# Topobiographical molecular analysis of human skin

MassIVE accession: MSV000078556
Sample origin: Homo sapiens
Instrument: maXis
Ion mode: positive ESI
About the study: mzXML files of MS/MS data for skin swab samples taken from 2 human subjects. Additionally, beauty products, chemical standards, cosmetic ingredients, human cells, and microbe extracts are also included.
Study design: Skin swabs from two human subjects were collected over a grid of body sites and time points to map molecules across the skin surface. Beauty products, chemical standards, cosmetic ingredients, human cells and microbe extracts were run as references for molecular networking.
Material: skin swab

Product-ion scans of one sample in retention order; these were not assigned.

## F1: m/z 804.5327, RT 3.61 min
133.086 (999)  177.110 (393)  195.120 (106)  221.137 (250)  243.123 (129)
305.157 (161)  327.204 (206)  371.232 (115)  375.196 (126)  393.210 (234)
437.236 (206)  481.266 (293)  482.259 (101)  525.292 (423)  526.295 (133)
569.320 (313)  613.333 (236)  657.362 (168)  795.972 (320)  796.478 (316)
798.456 (120)  800.453 (120)

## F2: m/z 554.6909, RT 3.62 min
111.043 (194)  133.085 (888)  177.113 (526)  239.147 (207)  305.154 (194)
327.202 (279)  349.182 (213)  371.226 (189)  415.256 (236)  437.236 (297)
503.302 (236)  525.287 (252)  545.998 (415)  546.326 (353)  547.317 (530)
547.646 (316)  548.317 (255)  551.336 (602)  551.671 (563)  552.005 (198)
552.631 (289)  552.985 (999)

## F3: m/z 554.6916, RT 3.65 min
111.044 (110)  133.086 (999)  177.112 (478)  195.122 (100)  221.139 (248)
239.150 (216)  283.176 (228)  327.201 (290)  371.228 (181)  415.256 (142)
459.277 (263)  481.264 (117)  503.306 (176)  540.315 (121)  545.661 (107)
545.998 (139)  547.321 (179)  547.649 (174)  551.333 (295)  551.671 (312)
552.007 (128)  552.988 (366)

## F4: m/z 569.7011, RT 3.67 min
133.086 (855)  177.112 (417)  221.140 (186)  239.149 (163)  283.180 (180)
305.156 (163)  327.199 (272)  371.226 (173)  415.254 (232)  437.237 (207)
459.281 (204)  525.289 (203)  554.659 (162)  560.672 (181)  561.989 (389)
562.324 (211)  566.014 (297)  566.347 (422)  566.680 (242)  567.309 (279)
567.662 (999)  567.997 (749)

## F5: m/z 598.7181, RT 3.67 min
133.086 (894)  134.088 (192)  177.112 (419)  195.117 (206)  221.141 (293)
283.175 (227)  327.200 (632)  349.190 (227)  415.254 (255)  459.285 (210)
525.292 (241)  547.331 (262)  574.981 (255)  584.338 (227)  589.680 (297)
590.360 (248)  591.347 (402)  595.358 (520)  595.702 (342)  596.031 (245)
596.342 (251)  597.010 (999)

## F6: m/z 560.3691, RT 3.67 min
133.086 (959)  137.059 (304)  177.111 (448)  239.151 (264)  265.160 (230)
283.169 (235)  309.189 (218)  327.200 (494)  353.219 (213)  371.230 (213)
401.225 (224)  437.243 (350)  481.265 (218)  525.291 (224)  526.305 (299)
551.315 (235)  552.993 (241)  553.312 (270)  554.660 (999)  554.995 (471)
555.324 (517)  558.657 (471)

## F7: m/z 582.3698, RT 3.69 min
133.086 (999)  134.090 (211)  137.060 (232)  177.113 (682)  283.173 (193)
309.192 (196)  327.200 (257)  349.182 (202)  437.239 (193)  459.283 (326)
481.264 (226)  503.305 (217)  525.289 (435)  547.334 (278)  569.324 (229)
575.015 (483)  575.346 (257)  575.681 (329)  576.665 (287)  576.997 (229)
578.329 (257)  580.689 (595)

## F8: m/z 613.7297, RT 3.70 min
133.086 (801)  146.096 (279)  177.113 (406)  181.085 (274)  221.137 (284)
265.164 (269)  305.155 (421)  327.197 (279)  371.228 (314)  415.259 (330)
459.274 (451)  503.307 (254)  525.288 (502)  569.309 (390)  605.032 (269)
606.022 (284)  610.047 (543)  610.366 (623)  611.035 (375)  611.341 (598)
611.685 (902)  612.022 (999)

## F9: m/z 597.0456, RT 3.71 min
133.085 (945)  155.069 (210)  177.112 (252)  221.137 (216)  239.151 (189)
265.167 (159)  283.176 (243)  309.189 (147)  394.217 (144)  415.261 (156)
461.276 (153)  481.265 (258)  525.288 (429)  584.352 (210)  589.681 (567)
590.018 (480)  590.357 (231)  590.685 (174)  591.343 (453)  591.672 (360)
595.090 (150)  595.362 (999)

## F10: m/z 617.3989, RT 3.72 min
133.086 (975)  177.110 (285)  393.210 (357)  437.235 (480)  481.265 (393)
525.289 (369)  569.315 (511)  604.364 (258)  604.697 (301)  610.035 (456)
610.372 (789)  610.704 (424)  611.032 (289)  611.693 (246)  612.021 (999)
612.358 (333)  613.345 (888)  613.678 (635)  614.012 (583)  614.348 (250)
614.689 (282)  615.713 (567)

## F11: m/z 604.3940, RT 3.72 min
133.086 (765)  177.111 (492)  349.185 (421)  371.222 (296)  393.208 (244)
437.233 (363)  525.284 (545)  569.315 (287)  590.029 (258)  595.365 (306)
596.033 (263)  596.661 (277)  597.013 (765)  597.352 (655)  597.680 (330)
598.682 (502)  599.020 (411)  599.341 (316)  599.680 (277)  601.710 (239)
602.329 (282)  602.688 (999)

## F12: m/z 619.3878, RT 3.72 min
133.086 (251)  177.112 (136)  393.214 (155)  437.234 (177)  481.260 (174)
525.286 (233)  569.313 (287)  606.689 (122)  610.374 (134)  610.704 (140)
611.690 (367)  612.024 (485)  612.358 (235)  612.692 (114)  613.342 (399)
613.678 (257)  614.005 (134)  616.049 (219)  616.383 (134)  617.006 (126)
617.364 (999)  617.699 (943)

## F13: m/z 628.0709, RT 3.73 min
111.042 (235)  133.086 (739)  177.113 (205)  203.065 (215)  221.136 (210)
239.147 (295)  305.161 (210)  313.092 (200)  415.252 (215)  437.241 (275)
481.259 (220)  526.287 (205)  547.336 (305)  569.321 (200)  620.692 (220)
621.027 (325)  624.707 (604)  625.050 (809)  625.318 (225)  625.373 (285)
626.011 (250)  626.360 (999)

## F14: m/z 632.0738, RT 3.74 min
133.086 (977)  177.112 (266)  225.109 (261)  239.149 (369)  327.205 (309)
393.203 (619)  481.262 (516)  525.288 (353)  569.312 (744)  613.339 (271)
614.337 (277)  624.714 (478)  625.044 (429)  625.381 (277)  626.364 (907)
626.699 (999)  627.032 (277)  628.028 (299)  628.354 (347)  628.689 (369)
629.030 (602)  630.389 (787)

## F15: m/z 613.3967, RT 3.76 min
133.086 (999)  177.111 (654)  221.139 (314)  239.156 (242)  283.174 (260)
357.867 (220)  393.201 (206)  415.255 (255)  437.231 (332)  459.276 (381)
482.261 (202)  502.286 (242)  525.292 (300)  547.327 (202)  548.335 (215)
599.344 (193)  610.117 (278)  610.371 (269)  610.434 (238)  611.082 (202)
611.340 (211)  611.686 (305)

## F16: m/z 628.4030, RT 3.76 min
111.045 (260)  133.086 (686)  177.112 (303)  221.137 (516)  239.149 (617)
349.185 (526)  371.226 (266)  437.239 (314)  481.259 (346)  490.292 (271)
525.286 (431)  569.315 (292)  613.359 (303)  622.371 (266)  623.605 (245)
624.715 (324)  624.850 (372)  625.051 (649)  625.373 (255)  626.369 (999)
626.615 (356)  626.700 (808)

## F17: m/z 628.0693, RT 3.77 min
133.085 (999)  177.115 (320)  209.078 (289)  219.120 (327)  221.138 (496)
239.148 (239)  265.161 (258)  311.201 (283)  327.197 (289)  371.222 (302)
476.298 (232)  503.306 (339)  547.329 (283)  622.091 (232)  622.358 (320)
622.597 (302)  625.036 (559)  625.130 (245)  625.382 (295)  625.622 (295)
625.722 (402)  626.350 (276)

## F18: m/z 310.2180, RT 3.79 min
100.075 (999)  109.030 (589)  110.032 (180)  123.044 (197)  125.097 (180)
127.075 (197)  127.110 (188)  128.107 (532)  144.101 (188)  146.071 (180)
152.085 (213)  155.108 (197)  188.112 (180)  189.130 (188)  191.103 (180)
200.008 (188)  207.133 (508)  209.117 (213)  264.142 (197)  271.048 (213)
292.193 (303)  293.209 (581)

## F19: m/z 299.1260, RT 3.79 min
99.044 (101)  128.064 (105)  135.049 (101)  141.977 (101)  158.975 (241)
160.972 (197)  162.967 (123)  167.104 (105)  169.062 (96)  200.983 (158)
202.984 (162)  211.074 (131)  237.090 (140)  238.095 (118)  239.238 (105)
254.909 (96)  257.249 (210)  267.146 (101)  275.255 (131)  279.136 (219)
279.847 (101)  297.055 (999)

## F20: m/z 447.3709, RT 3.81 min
100.112 (252)  115.088 (242)  122.045 (242)  141.118 (242)  182.151 (213)
198.149 (465)  209.165 (563)  210.150 (999)  211.152 (330)  227.177 (252)
276.088 (213)  293.183 (233)  315.244 (223)  315.286 (359)  394.730 (242)
420.969 (233)  429.214 (301)  439.254 (368)  441.248 (349)  444.279 (233)
445.271 (223)  445.326 (291)

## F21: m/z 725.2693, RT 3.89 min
120.083 (42)  129.107 (43)  182.150 (45)  215.127 (42)  255.147 (36)
305.154 (45)  343.083 (71)  361.094 (225)  362.088 (50)  371.081 (79)
386.093 (47)  389.087 (738)  390.090 (150)  391.092 (70)  404.108 (75)
417.241 (38)  419.135 (999)  420.137 (285)  421.141 (43)  481.257 (40)
635.914 (38)  723.394 (54)

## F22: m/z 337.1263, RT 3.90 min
101.059 (384)  103.058 (538)  105.035 (365)  155.068 (423)  195.129 (557)
202.955 (365)  206.102 (365)  215.113 (365)  220.145 (576)  223.105 (384)
227.102 (384)  236.210 (442)  248.215 (384)  253.160 (442)  279.013 (519)
297.059 (711)  298.061 (365)  316.053 (403)  319.157 (365)  321.309 (403)
335.128 (672)  335.179 (999)

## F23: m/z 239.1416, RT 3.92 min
105.033 (557)  106.034 (54)  121.974 (74)  132.964 (64)  163.076 (999)
163.144 (61)  164.079 (176)  195.913 (74)  196.119 (74)  197.067 (80)
201.000 (74)  209.024 (77)  209.985 (70)  220.086 (70)  232.127 (86)
237.201 (61)

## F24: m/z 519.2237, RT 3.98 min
109.986 (366)  111.048 (350)  114.089 (350)  130.075 (366)  133.085 (383)
171.117 (350)  185.027 (350)  225.078 (416)  225.177 (350)  242.193 (416)
264.149 (433)  349.224 (366)  359.164 (350)  407.957 (399)  462.265 (999)
463.266 (516)  469.932 (416)  480.276 (516)  481.285 (500)  491.706 (383)
498.497 (466)  499.307 (516)

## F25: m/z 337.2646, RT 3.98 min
100.074 (666)  106.076 (666)  117.069 (632)  133.104 (699)  139.111 (933)
151.111 (733)  155.112 (966)  179.037 (666)  210.140 (733)  212.206 (666)
221.158 (766)  221.972 (799)  225.012 (632)  225.218 (632)  252.013 (766)
255.099 (632)  279.242 (999)  297.292 (832)  315.032 (766)  329.926 (933)
335.188 (666)  335.271 (433)

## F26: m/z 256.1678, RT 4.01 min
105.033 (276)  106.039 (45)  109.099 (38)  112.960 (38)  115.979 (42)
123.035 (36)  135.118 (36)  141.073 (36)  163.076 (999)  163.147 (33)
164.079 (109)  180.063 (34)  189.119 (34)  210.088 (38)  212.199 (72)
234.109 (51)  238.145 (36)  239.125 (40)  241.075 (36)  242.249 (36)

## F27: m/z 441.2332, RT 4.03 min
121.065 (633)  149.129 (733)  175.129 (999)  192.034 (666)  193.121 (699)
197.081 (766)  226.117 (666)  233.173 (633)  237.115 (633)  246.170 (666)
251.126 (699)  262.107 (733)  271.102 (766)  333.206 (699)  341.171 (699)
363.152 (666)  369.246 (833)  388.286 (666)  403.228 (666)  425.273 (733)
438.299 (699)  439.176 (699)

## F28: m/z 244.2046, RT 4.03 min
99.044 (75)  121.103 (83)  147.118 (118)  163.151 (142)  173.132 (173)
180.175 (83)  181.156 (138)  181.182 (106)  182.159 (118)  185.154 (79)
189.116 (75)  191.117 (87)  191.170 (83)  198.188 (315)  199.194 (106)
201.115 (79)  208.169 (350)  209.170 (55)  215.106 (106)  222.099 (90)
226.181 (999)  227.180 (205)

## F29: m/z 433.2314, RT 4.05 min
111.043 (598)  113.059 (328)  127.074 (280)  155.071 (999)  173.082 (280)
189.053 (143)  213.114 (264)  217.107 (423)  227.130 (317)  228.095 (148)
231.125 (238)  243.116 (185)  261.129 (397)  269.148 (153)  342.252 (153)
345.149 (148)  357.942 (153)  389.181 (687)  390.183 (159)  401.220 (338)
405.319 (137)  413.218 (159)

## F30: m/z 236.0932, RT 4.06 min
91.055 (74)  101.059 (77)  105.033 (266)  117.090 (81)  119.001 (77)
123.046 (195)  130.068 (71)  141.022 (111)  145.015 (131)  155.070 (212)
163.030 (81)  163.074 (999)  167.066 (81)  177.042 (128)  179.036 (101)
179.104 (74)  182.056 (74)  189.010 (74)  195.902 (67)  211.032 (71)
214.086 (145)  234.116 (114)

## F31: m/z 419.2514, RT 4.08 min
97.101 (82)  125.095 (52)  157.092 (54)  170.153 (47)  171.102 (113)
179.104 (49)  201.115 (76)  213.113 (527)  214.118 (82)  227.127 (486)
231.123 (218)  245.139 (358)  246.144 (89)  261.113 (64)  320.241 (60)
383.209 (245)  384.212 (62)  400.482 (68)  401.217 (999)  402.220 (148)
403.222 (60)  416.237 (51)

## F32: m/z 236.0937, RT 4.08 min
105.034 (281)  109.062 (33)  117.090 (81)  127.075 (33)  139.005 (30)
145.018 (42)  155.073 (33)  163.075 (999)  168.049 (31)  179.101 (31)
214.087 (30)  217.103 (49)  234.080 (35)

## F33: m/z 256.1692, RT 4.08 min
93.073 (38)  105.033 (361)  106.037 (31)  111.121 (36)  117.092 (185)
160.988 (33)  162.014 (33)  163.076 (999)  164.080 (67)  170.060 (36)
179.005 (36)  181.083 (35)  183.173 (33)  185.116 (40)  221.126 (43)
234.953 (40)  236.079 (35)  239.128 (98)  239.229 (35)

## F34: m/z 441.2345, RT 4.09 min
105.073 (714)  117.090 (749)  137.067 (714)  175.037 (928)  175.064 (749)
192.056 (820)  203.068 (714)  210.152 (785)  211.110 (678)  246.073 (785)
248.146 (749)  268.216 (678)  367.107 (678)  381.138 (820)  383.074 (714)
426.317 (714)  428.961 (999)

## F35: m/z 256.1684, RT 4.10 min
105.033 (221)  106.038 (47)  117.092 (91)  149.129 (52)  163.075 (999)
164.080 (224)  165.084 (52)  172.130 (49)  177.127 (55)  181.089 (49)
195.172 (44)  212.201 (55)  215.028 (52)  219.214 (55)  235.111 (68)
239.127 (130)

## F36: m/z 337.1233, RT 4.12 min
105.033 (678)  106.074 (678)  130.064 (678)  138.046 (713)  143.083 (785)
163.073 (678)  197.009 (713)  213.160 (927)  218.000 (820)  241.162 (749)
242.993 (678)  314.288 (749)  320.155 (749)  321.263 (678)  327.119 (749)
335.130 (500)  335.186 (606)  335.213 (999)

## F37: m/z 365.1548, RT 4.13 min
105.065 (689)  111.934 (758)  155.139 (999)  163.145 (655)  167.067 (792)
177.011 (861)  183.133 (655)  205.085 (655)  209.867 (723)  223.093 (689)
253.078 (861)  289.112 (758)  303.200 (930)  307.192 (517)  327.263 (689)
362.334 (689)  363.176 (620)  363.262 (689)

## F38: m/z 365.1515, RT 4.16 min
98.101 (769)  123.044 (845)  127.071 (922)  129.057 (806)  135.118 (806)
164.116 (806)  177.069 (769)  188.120 (769)  189.127 (730)  210.155 (999)
211.934 (730)  220.922 (730)  221.108 (999)  243.098 (806)  243.197 (730)
245.098 (769)  256.037 (730)  262.207 (960)  262.719 (769)  269.155 (769)
363.210 (653)

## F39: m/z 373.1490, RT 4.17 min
125.025 (360)  125.094 (377)  137.067 (344)  149.063 (672)  153.017 (917)
154.027 (377)  163.078 (426)  163.109 (344)  181.011 (999)  183.137 (360)
185.119 (393)  199.112 (344)  231.065 (606)  244.080 (409)  255.182 (377)
255.999 (393)  268.034 (344)  299.059 (803)  327.048 (704)  343.080 (655)
357.179 (344)  359.113 (655)

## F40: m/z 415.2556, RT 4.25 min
97.097 (222)  107.085 (222)  124.955 (242)  135.084 (202)  161.124 (192)
171.105 (192)  173.110 (232)  175.111 (212)  189.111 (676)  199.136 (212)
227.128 (999)  228.130 (333)  242.160 (293)  257.142 (212)  305.180 (232)
314.062 (202)  343.117 (212)  370.195 (222)  393.889 (212)  394.288 (242)
397.218 (252)  413.259 (393)

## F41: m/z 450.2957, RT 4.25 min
97.099 (80)  124.089 (62)  125.095 (85)  133.021 (52)  135.047 (57)
161.056 (52)  163.122 (87)  171.047 (60)  171.100 (102)  189.057 (60)
189.114 (55)  227.127 (569)  228.132 (97)  245.139 (999)  246.139 (82)
341.988 (55)  397.220 (325)  403.204 (52)  415.234 (587)  416.233 (107)
431.191 (80)  433.201 (67)

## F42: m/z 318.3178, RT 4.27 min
102.093 (465)  114.945 (327)  126.090 (379)  127.117 (345)  135.049 (413)
150.069 (293)  185.135 (379)  227.084 (345)  243.110 (362)  256.220 (396)
259.123 (327)  265.216 (327)  275.276 (396)  279.059 (276)  297.060 (431)
316.166 (241)  316.245 (999)

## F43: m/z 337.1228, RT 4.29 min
121.041 (666)  149.061 (899)  152.172 (733)  157.102 (733)  209.142 (666)
213.088 (799)  259.171 (833)  267.133 (633)  276.194 (633)  283.186 (633)
301.202 (666)  305.164 (533)  314.084 (566)  335.176 (999)  335.220 (500)

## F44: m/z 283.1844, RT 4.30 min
105.029 (68)  107.048 (999)  107.091 (64)  108.052 (142)  115.073 (71)
121.030 (71)  121.064 (95)  121.103 (85)  129.088 (68)  133.065 (78)
147.080 (135)  159.084 (78)  188.073 (85)  189.129 (478)  190.129 (71)
244.078 (75)  249.152 (68)  249.177 (68)  266.156 (78)  266.253 (71)
267.205 (75)  269.106 (68)

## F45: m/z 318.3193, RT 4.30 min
88.071 (799)  101.061 (759)  107.048 (599)  141.089 (599)  149.059 (920)
155.144 (799)  155.967 (799)  168.082 (999)  199.115 (879)  230.096 (839)
234.118 (959)  283.169 (879)  309.135 (959)

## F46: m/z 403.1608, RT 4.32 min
155.065 (399)  187.079 (399)  214.059 (399)  215.133 (999)  224.107 (449)
245.134 (399)  271.055 (583)  273.071 (683)  283.057 (399)  285.039 (383)
298.067 (616)  298.093 (383)  313.071 (732)  327.085 (583)  328.095 (516)
343.045 (666)  344.051 (399)  345.086 (633)  357.064 (500)  373.091 (949)
388.116 (433)  400.215 (399)

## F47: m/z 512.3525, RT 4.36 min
109.064 (79)  119.019 (65)  183.068 (338)  186.053 (70)  201.078 (312)
219.089 (487)  237.100 (200)  237.222 (68)  238.096 (90)  269.083 (68)
345.197 (166)  346.196 (70)  347.658 (76)  363.203 (999)  364.211 (203)
367.178 (135)  381.213 (124)  387.182 (76)  447.733 (73)  489.309 (107)
490.325 (70)  510.264 (76)

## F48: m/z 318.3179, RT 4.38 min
99.989 (617)  107.047 (558)  113.104 (558)  162.112 (617)  188.144 (646)
189.932 (558)  202.052 (646)  203.082 (852)  242.110 (999)  251.120 (558)
259.119 (617)  260.116 (734)  272.259 (588)  278.122 (588)  279.128 (470)
293.124 (588)  316.278 (558)

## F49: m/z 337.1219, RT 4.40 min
124.080 (869)  159.115 (608)  249.048 (912)  252.003 (825)  295.099 (869)
322.163 (956)  335.117 (999)  335.184 (695)

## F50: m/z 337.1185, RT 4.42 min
153.086 (874)  164.047 (833)  216.023 (833)  239.131 (791)  279.072 (833)
300.165 (999)  335.184 (916)

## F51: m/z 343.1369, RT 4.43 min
95.080 (154)  105.033 (277)  125.023 (309)  133.062 (227)  135.043 (132)
153.019 (999)  163.075 (822)  164.078 (118)  171.108 (177)  181.013 (318)
199.021 (141)  211.074 (164)  242.056 (241)  265.962 (127)  269.047 (164)
283.062 (164)  283.186 (136)  285.075 (695)  286.076 (159)  313.069 (831)
314.072 (159)  328.094 (336)

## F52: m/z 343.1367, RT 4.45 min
107.014 (221)  133.064 (407)  135.043 (377)  153.018 (999)  163.075 (766)
171.028 (150)  178.999 (329)  181.014 (479)  200.044 (156)  214.063 (168)
242.058 (311)  257.079 (227)  267.195 (150)  270.049 (209)  283.062 (185)
284.070 (174)  285.075 (365)  301.076 (174)  313.070 (694)  328.093 (180)
329.097 (168)  341.268 (198)

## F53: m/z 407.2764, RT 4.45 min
117.093 (454)  119.085 (454)  121.042 (318)  123.039 (477)  125.090 (432)
139.050 (522)  139.076 (500)  189.109 (977)  206.154 (500)  217.144 (454)
237.097 (477)  256.069 (522)  317.659 (500)  365.096 (999)  371.256 (341)
387.239 (386)  391.214 (432)  399.762 (500)  405.187 (454)

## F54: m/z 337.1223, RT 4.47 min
151.100 (963)  201.123 (785)  221.149 (714)  279.072 (821)  279.192 (749)
294.679 (714)  317.163 (999)  335.185 (678)

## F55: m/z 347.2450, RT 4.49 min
121.066 (30)  172.101 (30)  176.942 (39)  219.135 (32)  226.216 (999)
227.220 (217)  228.224 (32)  292.199 (46)  327.277 (39)  329.190 (36)
345.276 (464)

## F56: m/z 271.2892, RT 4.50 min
105.029 (36)  120.058 (43)  122.075 (49)  129.068 (38)  137.130 (34)
139.083 (38)  184.076 (45)  230.015 (40)  231.002 (36)  231.945 (36)
240.233 (999)  241.235 (214)  242.234 (67)  247.226 (34)  249.102 (52)
254.248 (369)  255.253 (61)  269.135 (63)  269.261 (31)

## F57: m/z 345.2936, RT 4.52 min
105.034 (35)  163.076 (87)  226.217 (999)  227.219 (209)

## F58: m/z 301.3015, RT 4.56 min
107.058 (44)  156.920 (46)  175.122 (46)  183.182 (52)  201.177 (40)
207.097 (48)  240.113 (46)  240.233 (999)  241.237 (197)  242.234 (48)
248.979 (40)  255.249 (58)  256.961 (40)  258.250 (78)  259.007 (38)
259.126 (46)  264.236 (38)  276.260 (44)  282.056 (46)  299.139 (38)
299.238 (40)  299.304 (36)

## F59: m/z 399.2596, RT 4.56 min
109.029 (423)  109.100 (474)  113.062 (423)  147.046 (457)  171.106 (389)
179.035 (406)  227.128 (542)  231.075 (525)  253.005 (389)  279.066 (745)
287.056 (999)  297.040 (660)  299.098 (373)  312.050 (559)  316.965 (423)
325.073 (678)  327.081 (745)  329.063 (559)  339.089 (711)  357.068 (525)
358.142 (373)  397.220 (373)

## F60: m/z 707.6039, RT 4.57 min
136.072 (44)  177.114 (73)  183.171 (59)  240.233 (309)  241.235 (72)
254.138 (41)  262.213 (108)  301.279 (59)  307.273 (280)  308.280 (134)
343.301 (67)  365.140 (44)  365.277 (999)  366.283 (277)  367.291 (44)
381.250 (41)  391.222 (41)  402.251 (41)  425.121 (73)  533.922 (58)
704.550 (70)  705.390 (44)

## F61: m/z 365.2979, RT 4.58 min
126.053 (539)  135.088 (72)  146.105 (69)  240.232 (221)  260.119 (76)
262.213 (999)  263.087 (83)  263.217 (123)  264.221 (83)  285.174 (87)
307.272 (576)  308.274 (170)  309.198 (76)  321.287 (112)  323.097 (76)
348.222 (72)  350.902 (69)  358.262 (76)  362.773 (94)  363.273 (83)

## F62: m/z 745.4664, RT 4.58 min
183.175 (50)  240.232 (999)  241.236 (238)  242.236 (38)  343.295 (964)
344.297 (214)  345.296 (36)  365.279 (96)

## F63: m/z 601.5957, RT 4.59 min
95.086 (56)  99.047 (40)  109.100 (40)  124.078 (44)  146.093 (50)
171.086 (44)  178.121 (42)  199.130 (42)  222.132 (48)  240.231 (729)
241.235 (178)  262.219 (61)  301.285 (999)  301.703 (44)  302.287 (355)
329.179 (48)  365.281 (94)  366.280 (50)  371.263 (50)  398.226 (50)
477.349 (52)  521.176 (46)
